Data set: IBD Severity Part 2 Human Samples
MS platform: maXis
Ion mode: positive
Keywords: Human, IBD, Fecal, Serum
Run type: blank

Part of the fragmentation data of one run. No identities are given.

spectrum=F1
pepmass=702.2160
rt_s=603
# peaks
73.048; 8
223.064; 37
225.045; 11
281.051; 10
285.011; 18
297.086; 13
299.065; 36
300.063; 14
341.017; 14
355.071; 100
356.072; 31
357.068; 12
359.028; 34
360.030; 10
361.029; 7
371.102; 26
372.102; 11
429.086; 25

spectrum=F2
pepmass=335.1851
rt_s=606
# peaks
67.055; 20
69.071; 56
71.087; 25
79.054; 36
81.071; 28
83.086; 100
93.071; 38
95.086; 63
97.065; 38
97.102; 63
100.078; 44
107.087; 45
109.102; 27
111.081; 25
111.117; 26
114.092; 32
121.103; 41
296.333; 21

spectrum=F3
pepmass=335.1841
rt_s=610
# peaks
69.071; 67
79.055; 39
81.071; 32
83.086; 49
86.060; 18
93.071; 33
95.086; 53
97.067; 64
97.103; 100
100.075; 20
107.086; 60
111.082; 29
111.119; 22
114.093; 29
121.103; 33
123.119; 24
135.117; 34
149.133; 49

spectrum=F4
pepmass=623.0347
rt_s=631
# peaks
289.942; 6
331.952; 5
351.963; 4
353.961; 4
393.971; 14
413.978; 9
415.973; 9
455.990; 15
457.986; 5
475.993; 15
477.989; 31
478.989; 4
540.007; 79
541.011; 10
558.018; 27
559.018; 4
623.031; 100

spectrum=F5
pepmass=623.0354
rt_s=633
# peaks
289.944; 4
331.953; 6
351.959; 4
353.956; 3
393.972; 12
413.977; 7
415.975; 12
455.988; 10
457.984; 4
475.995; 17
477.989; 25
478.988; 5
540.007; 78
541.009; 11
558.016; 21
623.032; 100

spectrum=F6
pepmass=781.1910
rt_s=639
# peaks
223.062; 7
285.011; 4
299.060; 3
300.068; 4
342.024; 2
342.777; 3
355.072; 10
356.070; 10
357.067; 11
359.024; 3
360.030; 5
361.021; 3
371.100; 4
372.102; 9
373.098; 4
429.083; 2
551.337; 2
781.185; 100

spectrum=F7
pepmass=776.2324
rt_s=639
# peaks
149.044; 10
223.064; 21
224.068; 14
225.043; 13
281.051; 14
285.009; 12
297.085; 13
299.061; 44
355.072; 100
356.073; 30
357.070; 14
359.028; 27
371.102; 32
372.105; 17
373.094; 10
429.089; 33
430.090; 9
445.120; 21

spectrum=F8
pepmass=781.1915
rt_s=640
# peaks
223.066; 5
224.067; 3
281.055; 2
299.063; 4
300.062; 4
301.061; 2
355.073; 7
356.071; 9
357.070; 6
359.032; 3
360.030; 5
371.103; 4
372.102; 4
373.099; 4
429.092; 2
430.091; 2
431.091; 3
781.187; 100

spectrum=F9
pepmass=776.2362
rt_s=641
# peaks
223.065; 25
281.052; 11
285.008; 15
297.084; 15
299.063; 37
300.062; 13
341.016; 9
355.071; 100
356.071; 30
357.068; 18
359.031; 27
360.028; 13
371.102; 49
372.104; 15
373.094; 10
429.091; 33
430.089; 14
445.120; 14

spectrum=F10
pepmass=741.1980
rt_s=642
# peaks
91.060; 9
147.068; 9
149.046; 17
167.055; 17
225.044; 9
239.095; 31
281.053; 22
282.054; 12
285.011; 8
299.062; 100
300.068; 32
301.059; 8
344.992; 9
355.074; 18
359.030; 37
415.036; 33
417.041; 10
429.092; 15

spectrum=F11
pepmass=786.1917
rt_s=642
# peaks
284.818; 1
287.009; 1
449.292; 1
451.066; 1
782.187; 74
783.188; 100
783.655; 1
784.184; 59
784.527; 1
786.185; 10

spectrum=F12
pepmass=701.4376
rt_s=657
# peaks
209.080; 6
216.919; 12
226.952; 6
293.136; 7
381.224; 7
701.431; 100

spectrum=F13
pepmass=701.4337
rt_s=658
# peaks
80.948; 7
90.978; 7
123.042; 3
158.967; 3
177.090; 3
190.902; 6
208.894; 3
216.927; 6
218.923; 3
223.065; 3
226.954; 7
296.872; 3
351.179; 3
352.903; 3
397.180; 3
663.458; 3
699.592; 3
701.432; 100

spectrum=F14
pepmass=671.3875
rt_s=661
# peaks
80.950; 3
149.025; 3
226.953; 11
327.180; 3
338.304; 3
615.564; 3
669.338; 4
669.433; 5
671.386; 100

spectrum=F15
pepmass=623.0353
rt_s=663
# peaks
331.954; 7
351.965; 4
353.958; 4
393.971; 9
413.974; 8
415.976; 9
455.987; 10
457.987; 5
475.995; 15
477.989; 27
478.989; 3
540.006; 67
541.006; 9
558.019; 19
623.033; 100

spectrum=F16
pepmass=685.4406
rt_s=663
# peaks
90.978; 7
123.043; 5
158.963; 7
218.921; 7
226.953; 17
269.111; 5
627.537; 5
669.642; 6
683.588; 6
685.438; 100

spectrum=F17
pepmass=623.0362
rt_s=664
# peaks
329.959; 4
331.953; 6
351.966; 5
393.976; 11
413.980; 6
415.975; 6
455.987; 7
457.985; 3
475.995; 10
477.991; 19
540.006; 67
541.010; 7
558.016; 18
623.033; 100

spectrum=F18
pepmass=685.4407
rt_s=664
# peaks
123.042; 7
216.928; 6
226.950; 7
301.211; 6
555.284; 4
683.553; 6
685.436; 100

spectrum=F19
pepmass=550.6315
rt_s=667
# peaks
82.946; 8
90.978; 6
135.007; 5
151.038; 5
184.891; 11
190.901; 5
216.922; 7
267.122; 5
282.925; 5
293.139; 7
307.114; 7
315.192; 5
349.206; 6
401.289; 5
547.355; 10
550.628; 100

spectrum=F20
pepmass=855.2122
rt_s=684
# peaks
223.065; 15
226.952; 8
297.083; 7
299.061; 10
301.061; 11
355.075; 17
356.074; 18
357.067; 11
358.061; 6
359.034; 8
371.102; 25
372.103; 6
373.101; 7
430.094; 9
431.090; 10
433.109; 6
446.116; 7
855.206; 100

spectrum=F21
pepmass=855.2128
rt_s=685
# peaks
167.053; 5
223.063; 6
299.066; 11
300.063; 5
301.059; 6
355.070; 32
356.072; 23
357.069; 12
359.028; 8
371.103; 21
372.099; 15
373.097; 15
429.086; 8
430.083; 5
431.082; 10
445.118; 5
446.125; 6
855.208; 100

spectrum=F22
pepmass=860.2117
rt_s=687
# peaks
90.978; 2
273.153; 2
280.893; 2
352.905; 3
353.159; 2
420.888; 2
856.206; 66
857.205; 100
858.204; 60

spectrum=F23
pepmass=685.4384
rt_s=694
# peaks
158.963; 4
209.083; 4
216.925; 14
218.919; 4
219.019; 4
226.950; 6
235.133; 4
237.109; 7
267.118; 5
378.226; 4
425.272; 3
685.435; 100

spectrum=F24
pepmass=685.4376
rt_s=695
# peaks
90.976; 4
115.967; 5
209.087; 4
216.923; 15
226.953; 11
239.124; 7
242.921; 5
452.725; 4
633.318; 4
648.357; 5
685.436; 100

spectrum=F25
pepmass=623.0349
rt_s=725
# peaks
90.978; 4
226.951; 4
331.961; 5
351.959; 6
393.976; 8
413.978; 9
415.971; 9
455.986; 11
475.995; 14
477.990; 29
540.007; 73
541.006; 6
558.016; 22
623.031; 100

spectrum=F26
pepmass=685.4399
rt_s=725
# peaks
80.948; 7
132.989; 4
175.036; 4
177.091; 3
179.073; 3
216.924; 7
218.922; 3
226.952; 6
316.204; 4
342.866; 4
412.840; 3
415.026; 4
450.884; 4
473.755; 4
571.288; 3
685.438; 100

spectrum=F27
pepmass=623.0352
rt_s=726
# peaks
80.948; 4
125.993; 4
158.965; 9
216.924; 8
226.954; 4
289.946; 4
290.932; 4
393.971; 11
413.977; 7
415.973; 11
455.988; 9
457.989; 7
475.992; 14
477.991; 21
540.008; 64
541.012; 9
558.015; 28
623.032; 100

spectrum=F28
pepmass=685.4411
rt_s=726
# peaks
90.978; 5
158.965; 4
208.891; 5
216.922; 10
218.921; 6
226.950; 6
286.908; 3
299.081; 4
437.201; 3
683.634; 5
685.436; 100

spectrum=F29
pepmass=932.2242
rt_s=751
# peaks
216.928; 8
226.959; 9
352.908; 8
355.064; 9
357.072; 11
358.071; 13
362.925; 10
372.101; 7
373.111; 13
374.099; 6
375.085; 6
410.861; 6
433.093; 9
451.354; 6
610.975; 6
929.219; 100
930.228; 92
932.225; 47

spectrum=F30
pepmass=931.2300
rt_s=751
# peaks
216.923; 6
226.954; 9
299.062; 9
355.073; 14
356.077; 9
357.068; 17
358.070; 11
360.032; 7
372.104; 6
373.100; 15
374.102; 9
430.091; 6
431.094; 9
432.084; 9
446.123; 7
447.122; 6
929.224; 100
931.223; 73
